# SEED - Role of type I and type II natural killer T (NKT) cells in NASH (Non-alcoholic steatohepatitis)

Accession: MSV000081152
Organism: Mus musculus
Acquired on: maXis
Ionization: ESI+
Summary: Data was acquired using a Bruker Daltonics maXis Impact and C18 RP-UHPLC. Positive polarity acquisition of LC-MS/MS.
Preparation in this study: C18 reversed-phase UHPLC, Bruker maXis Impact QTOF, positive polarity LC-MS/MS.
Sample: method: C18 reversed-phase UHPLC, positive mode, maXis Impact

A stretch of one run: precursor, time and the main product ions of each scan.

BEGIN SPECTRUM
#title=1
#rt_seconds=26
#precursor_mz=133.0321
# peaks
86.0969 0.045,
92.0253 0.143,
109.0483 0.054,
119.0352 1.000
END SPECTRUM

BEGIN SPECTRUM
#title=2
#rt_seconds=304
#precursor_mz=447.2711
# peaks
93.0715 0.370,
136.0738 0.313,
137.0607 0.367,
149.1315 0.317,
161.1306 0.388,
253.1950 0.349,
371.2577 0.370,
385.1888 0.406,
429.2658 0.356,
445.2602 1.000
END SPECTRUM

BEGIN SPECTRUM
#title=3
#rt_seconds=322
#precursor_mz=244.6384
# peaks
93.0698 0.652,
105.0705 0.708,
129.0694 0.543,
131.0853 0.535,
133.1005 0.553,
145.1017 0.949,
147.1175 0.535,
157.1015 0.655,
159.1163 0.642,
181.0547 0.549,
205.1068 0.855,
214.1115 1.000,
223.1174 0.883,
232.1238 0.576
END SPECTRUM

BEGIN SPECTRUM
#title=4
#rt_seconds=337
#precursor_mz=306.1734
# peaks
93.0725 0.065,
95.0861 0.127,
186.0823 0.077,
195.0849 0.132,
196.1009 0.137,
200.1160 0.061,
204.1073 0.123,
205.1055 0.488,
214.1119 0.769,
218.1268 0.094,
223.1170 1.000,
224.1220 0.083,
232.1224 0.522,
241.1272 0.278
END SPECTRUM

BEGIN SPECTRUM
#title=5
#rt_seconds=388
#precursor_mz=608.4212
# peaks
339.2697 0.051,
357.2793 1.000,
358.2822 0.276,
359.2841 0.051,
402.2613 0.058,
410.2568 0.076,
411.2672 0.066,
429.2305 0.116,
431.2455 0.195,
447.2415 0.299,
448.2477 0.079,
449.2582 0.304,
450.2611 0.092,
467.2683 0.077
END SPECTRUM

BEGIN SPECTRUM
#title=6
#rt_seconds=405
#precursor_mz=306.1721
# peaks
91.0549 1.000,
92.0595 0.132,
107.0875 0.037,
135.1167 0.058,
189.0902 0.031,
212.2372 0.866,
213.2411 0.148,
248.1354 0.039,
304.3007 0.710
END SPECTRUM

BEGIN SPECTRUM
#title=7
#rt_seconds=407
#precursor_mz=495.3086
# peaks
184.0730 0.047,
493.2336 0.043,
493.2955 0.192,
495.3093 1.000
END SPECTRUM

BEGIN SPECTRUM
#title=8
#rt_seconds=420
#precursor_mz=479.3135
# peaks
308.2951 0.063,
479.3130 1.000
END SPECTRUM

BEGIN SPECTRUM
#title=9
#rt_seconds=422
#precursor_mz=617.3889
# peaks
277.0875 0.175,
321.2348 0.033,
353.9525 0.024,
393.9716 0.043,
413.9813 0.032,
415.9742 0.035,
455.9839 0.052,
475.9903 0.060,
477.9910 0.063,
525.3395 0.144,
526.3409 0.049,
540.0063 0.239,
558.0130 0.083,
617.3884 1.000
END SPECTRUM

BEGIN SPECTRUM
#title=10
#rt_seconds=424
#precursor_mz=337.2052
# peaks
83.0869 0.016,
95.0861 0.021,
109.1043 0.009,
110.9771 0.016,
121.0995 0.009,
133.1033 0.009,
175.1491 0.008,
259.1171 0.011,
317.1826 0.013,
319.1318 0.011,
319.1935 0.404,
320.1962 0.074,
335.1880 0.040,
337.2041 1.000
END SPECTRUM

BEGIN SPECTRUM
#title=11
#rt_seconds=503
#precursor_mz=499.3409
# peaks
89.0611 0.051,
93.0703 0.026,
372.2170 0.146,
484.3042 0.030,
485.3181 0.030,
497.3658 0.046,
499.3389 1.000
END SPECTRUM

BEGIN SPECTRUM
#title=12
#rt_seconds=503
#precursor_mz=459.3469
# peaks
123.1170 0.051,
130.0504 0.161,
162.0214 1.000,
163.1119 0.041,
163.1490 0.046,
164.0183 0.052,
165.0920 0.368,
166.0954 0.053,
191.0078 0.067,
191.1070 0.051,
203.1056 0.071,
337.2079 0.065,
457.2724 0.160,
457.3499 0.916
END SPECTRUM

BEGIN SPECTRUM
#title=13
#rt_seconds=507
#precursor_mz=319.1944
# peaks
128.9878 0.128,
199.0670 0.087,
257.1039 0.084,
319.1948 1.000
END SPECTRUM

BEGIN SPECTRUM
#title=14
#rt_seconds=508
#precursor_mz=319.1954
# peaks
110.9770 0.272,
128.9851 0.155,
199.0642 0.131,
203.0592 0.110,
319.1937 1.000
END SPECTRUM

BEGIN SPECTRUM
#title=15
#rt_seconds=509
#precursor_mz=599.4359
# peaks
109.1012 0.016,
261.2212 0.016,
276.0605 0.038,
279.2244 0.016,
319.1932 0.438,
320.1981 0.140,
337.1319 0.017,
337.2049 1.000,
338.2092 0.179,
339.2074 0.031,
341.1905 0.015,
355.2129 0.057
END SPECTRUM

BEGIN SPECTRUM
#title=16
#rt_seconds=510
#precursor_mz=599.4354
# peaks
110.1034 0.025,
123.1170 0.028,
276.0687 0.030,
279.2328 0.033,
297.2426 0.027,
319.1947 0.601,
320.1986 0.095,
321.1936 0.024,
337.2057 1.000,
338.2041 0.205,
339.2065 0.039,
355.2179 0.076,
597.3967 0.023
END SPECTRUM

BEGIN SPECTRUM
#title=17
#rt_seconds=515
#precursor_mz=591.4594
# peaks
293.2080 0.136,
294.2145 0.021,
321.2397 0.100,
322.2498 0.018,
460.2271 0.022,
533.2540 0.147,
534.2557 0.028,
561.2567 0.015,
591.4607 1.000
END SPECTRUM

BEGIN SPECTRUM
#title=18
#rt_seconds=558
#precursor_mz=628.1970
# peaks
207.0324 0.123,
223.0639 0.514,
224.0634 0.119,
225.0436 0.153,
266.9986 0.193,
281.0495 0.184,
285.0099 0.316,
299.0607 0.365,
355.0695 1.000,
356.0706 0.367,
357.0678 0.189,
359.0279 0.246,
371.1006 0.279,
429.0895 0.111
END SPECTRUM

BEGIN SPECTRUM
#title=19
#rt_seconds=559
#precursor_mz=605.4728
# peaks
307.2223 0.135,
308.2278 0.035,
321.2400 0.079,
547.2732 0.043,
603.3998 0.051,
605.4741 1.000
END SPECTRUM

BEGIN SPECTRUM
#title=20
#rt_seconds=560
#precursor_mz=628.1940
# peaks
73.0490 0.215,
149.0446 0.146,
223.0633 0.693,
225.0428 0.181,
267.0009 0.189,
281.0511 0.254,
285.0100 0.336,
299.0624 0.423,
300.0631 0.155,
355.0700 1.000,
356.0714 0.403,
357.0668 0.248,
359.0287 0.164,
371.1012 0.276
END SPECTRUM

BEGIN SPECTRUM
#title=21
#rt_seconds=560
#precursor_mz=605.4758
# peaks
307.2226 0.160,
321.2425 0.041,
603.4024 0.052,
605.4761 1.000
END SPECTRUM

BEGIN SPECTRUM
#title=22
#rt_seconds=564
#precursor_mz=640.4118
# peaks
87.0472 0.126,
203.1267 0.047,
617.9139 0.061,
618.4112 0.048,
640.4131 1.000
END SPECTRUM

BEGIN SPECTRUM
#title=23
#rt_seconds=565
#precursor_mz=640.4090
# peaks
87.0439 0.141,
203.1295 0.046,
640.4119 1.000
END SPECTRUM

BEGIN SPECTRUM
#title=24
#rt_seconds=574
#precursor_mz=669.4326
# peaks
87.0445 0.151,
646.4239 0.044,
646.9292 0.062,
669.4327 1.000
END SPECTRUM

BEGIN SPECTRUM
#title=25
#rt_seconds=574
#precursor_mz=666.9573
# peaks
87.0436 1.000,
200.1223 0.296,
203.1286 0.323,
646.4241 0.464,
646.9294 0.302
END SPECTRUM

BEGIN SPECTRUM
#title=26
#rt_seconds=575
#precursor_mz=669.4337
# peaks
87.0446 0.131,
646.9333 0.078,
669.4320 1.000
END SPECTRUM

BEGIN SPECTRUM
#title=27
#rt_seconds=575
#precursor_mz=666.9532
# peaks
87.0446 1.000,
646.4353 0.356,
646.9490 0.219
END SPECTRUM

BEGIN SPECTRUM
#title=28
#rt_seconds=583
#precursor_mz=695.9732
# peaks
87.0445 1.000,
203.1246 0.198,
675.4433 0.140
END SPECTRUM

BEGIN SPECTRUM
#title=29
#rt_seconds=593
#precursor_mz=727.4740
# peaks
87.0442 0.090,
203.1292 0.036,
704.5094 0.034,
705.4789 0.035,
724.8138 0.046,
725.1543 0.053,
725.4832 0.051,
727.4738 1.000
END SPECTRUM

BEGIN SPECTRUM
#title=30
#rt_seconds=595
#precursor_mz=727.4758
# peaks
87.0441 0.148,
200.1206 0.091,
203.1301 0.038,
261.1656 0.038,
704.4674 0.051,
704.9673 0.046,
724.8243 0.059,
725.1451 0.076,
725.5052 0.033,
727.4744 1.000
END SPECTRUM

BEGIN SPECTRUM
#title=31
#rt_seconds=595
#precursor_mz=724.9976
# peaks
87.0438 1.000,
200.1236 0.263,
203.1262 0.522,
704.9612 0.330
END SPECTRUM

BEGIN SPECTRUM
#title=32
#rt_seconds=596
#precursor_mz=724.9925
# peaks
87.0443 1.000,
203.1283 0.227
END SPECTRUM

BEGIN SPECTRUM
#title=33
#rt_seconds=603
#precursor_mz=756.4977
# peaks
87.0453 0.149,
145.0825 0.025,
200.1216 0.025,
203.1303 0.028,
255.1565 0.036,
475.3016 0.033,
734.9902 0.029,
754.0245 0.026,
756.4950 1.000
END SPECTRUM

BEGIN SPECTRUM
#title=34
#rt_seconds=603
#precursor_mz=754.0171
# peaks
87.0438 1.000,
203.1261 0.526,
229.1385 0.249,
284.8100 0.209,
319.2119 0.217,
733.4882 0.286,
734.0012 0.225,
751.4714 0.233
END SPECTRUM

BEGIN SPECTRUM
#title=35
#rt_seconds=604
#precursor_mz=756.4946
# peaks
87.0448 0.158,
203.1286 0.091,
727.9816 0.029,
756.4952 1.000
END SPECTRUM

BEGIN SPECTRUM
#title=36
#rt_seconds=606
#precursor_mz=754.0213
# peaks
87.0457 1.000,
157.1262 0.248,
203.1263 0.422,
733.4919 0.198
END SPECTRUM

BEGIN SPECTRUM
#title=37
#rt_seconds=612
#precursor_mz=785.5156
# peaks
87.0444 0.185,
203.1250 0.056,
229.1410 0.034,
341.2001 0.047,
359.2047 0.032,
783.8627 0.034,
785.5134 1.000
END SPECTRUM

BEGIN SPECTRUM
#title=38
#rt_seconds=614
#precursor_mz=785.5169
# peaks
87.0446 0.221,
88.0501 0.030,
117.0884 0.035,
200.1171 0.023,
203.1271 0.071,
319.2119 0.023,
341.1935 0.042,
417.2452 0.042,
783.0209 0.028,
783.1987 0.031,
783.5440 0.052,
785.5176 1.000
END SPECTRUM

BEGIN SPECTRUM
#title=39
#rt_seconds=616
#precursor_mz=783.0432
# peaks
87.0453 0.572,
117.0929 0.160,
203.1259 0.389,
357.0666 0.162,
359.0336 0.140,
475.2854 0.189,
781.1883 1.000
END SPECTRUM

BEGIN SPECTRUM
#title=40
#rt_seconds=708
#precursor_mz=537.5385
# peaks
129.9866 0.024,
158.9630 0.031,
162.9998 0.039,
226.9480 0.029,
281.2951 0.183,
282.2794 1.000,
283.2810 0.138,
299.3048 0.207,
300.3066 0.043,
310.3113 0.024,
537.5330 0.037
END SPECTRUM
